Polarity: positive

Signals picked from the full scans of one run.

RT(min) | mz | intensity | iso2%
6.24 | 431.778 | 6.5e3 | -
6.24 | 412.340 | 5.2e3 | -
6.24 | 303.231 | 4.8e3 | -
6.24 | 184.985 | 4.0e3 | -
6.24 | 225.911 | 3.6e3 | -
6.24 | 431.248 | 3.4e3 | -
6.24 | 332.333 | 2.8e3 | -
6.25 | 409.233 | 4.4e3 | -
6.25 | 796.829 | 3.0e3 | -
6.25 | 642.362 | 6.4e3 | -
6.25 | 605.548 | 5.4e3 | -
6.25 | 817.469 | 4.5e3 | -
6.25 | 779.513 | 3.6e3 | -
6.25 | 409.759 | 2.7e3 | -
6.26 | 292.655 | 1.2e4 | -
6.26 | 752.791 | 1.3e4 | -
6.26 | 773.442 | 7.9e3 | 19
6.26 | 387.220 | 4.5e3 | -
6.26 | 780.535 | 3.7e3 | -
6.27 | 735.487 | 8.3e3 | -
6.27 | 600.349 | 6.3e3 | -
6.27 | 401.287 | 4.0e3 | -
6.27 | 545.163 | 2.7e3 | -
6.27 | 336.308 | 1.2e4 | -
6.27 | 555.236 | 1.0e4 | -
6.27 | 288.600 | 9.8e3 | -
6.27 | 151.096 | 7.9e3 | -
6.27 | 329.209 | 6.3e3 | -
6.27 | 316.231 | 5.5e3 | -
6.27 | 622.196 | 5.5e3 | -
6.27 | 782.568 | 5.0e3 | -
6.27 | 274.602 | 4.8e3 | -
6.27 | 365.208 | 4.7e3 | -
6.27 | 380.337 | 4.5e3 | -
6.27 | 736.504 | 4.4e3 | -
6.27 | 258.130 | 3.9e3 | -
6.27 | 577.215 | 3.9e3 | -
6.27 | 297.601 | 3.7e3 | -
6.27 | 501.227 | 3.2e3 | -
6.27 | 530.322 | 3.1e3 | -
6.27 | 639.189 | 3.0e3 | -
6.27 | 352.306 | 2.7e3 | -
6.27 | 808.582 | 2.7e3 | -
6.28 | 490.222 | 1.9e4 | -
6.28 | 691.462 | 1.3e4 | -
6.28 | 729.417 | 1.1e4 | -
6.28 | 492.742 | 9.7e3 | -
6.28 | 510.213 | 9.0e3 | 47
6.28 | 247.633 | 7.2e3 | -
6.28 | 560.228 | 7.1e3 | -
6.28 | 265.596 | 7.0e3 | -
6.28 | 465.275 | 7.0e3 | -
6.28 | 484.252 | 6.6e3 | -
6.28 | 539.257 | 6.5e3 | -
6.28 | 692.478 | 6.2e3 | -
6.28 | 561.148 | 4.5e3 | -
6.28 | 467.208 | 4.5e3 | -
6.28 | 718.880 | 4.4e3 | -
6.28 | 375.201 | 3.6e3 | -
6.28 | 605.305 | 3.2e3 | -
6.28 | 286.110 | 2.9e3 | -
6.28 | 553.212 | 2.7e3 | -
6.28 | 454.792 | 1.9e4 | -
6.28 | 282.277 | 1.6e4 | -
6.28 | 433.231 | 1.4e4 | -
6.28 | 907.573 | 1.0e4 | 12
6.28 | 259.150 | 9.2e3 | -
6.28 | 247.637 | 6.7e3 | -
6.28 | 929.549 | 5.6e3 | -
6.28 | 393.240 | 5.1e3 | -
6.28 | 431.187 | 4.4e3 | -
6.28 | 375.206 | 3.6e3 | -
6.28 | 436.496 | 3.3e3 | -
6.28 | 238.636 | 3.1e3 | -
6.28 | 476.497 | 3.1e3 | -
6.28 | 353.164 | 3.1e3 | -
6.28 | 967.504 | 3.0e3 | -
6.28 | 248.620 | 2.8e3 | -
6.28 | 611.252 | 2.7e3 | -
6.29 | 472.213 | 1.0e4 | -
6.29 | 343.195 | 5.5e3 | -
6.29 | 604.300 | 4.1e3 | -
6.29 | 647.434 | 1.7e4 | -
6.29 | 505.274 | 8.4e3 | -
6.29 | 739.901 | 7.0e3 | -
6.29 | 994.590 | 3.9e3 | -
6.30 | 486.297 | 2.0e4 | -
6.30 | 685.390 | 1.3e4 | -
6.30 | 472.768 | 8.5e3 | -
6.30 | 971.595 | 8.1e3 | 30
6.30 | 474.749 | 4.9e3 | -
6.30 | 988.072 | 3.8e3 | -
6.30 | 744.953 | 3.2e3 | -
6.30 | 136.930 | 2.8e3 | -
6.30 | 544.763 | 2.8e3 | -
6.30 | 494.517 | 2.8e3 | -
6.31 | 482.737 | 8.5e3 | -
6.31 | 752.941 | 8.2e3 | -
6.31 | 993.125 | 8.2e3 | -
6.31 | 463.764 | 5.7e3 | -
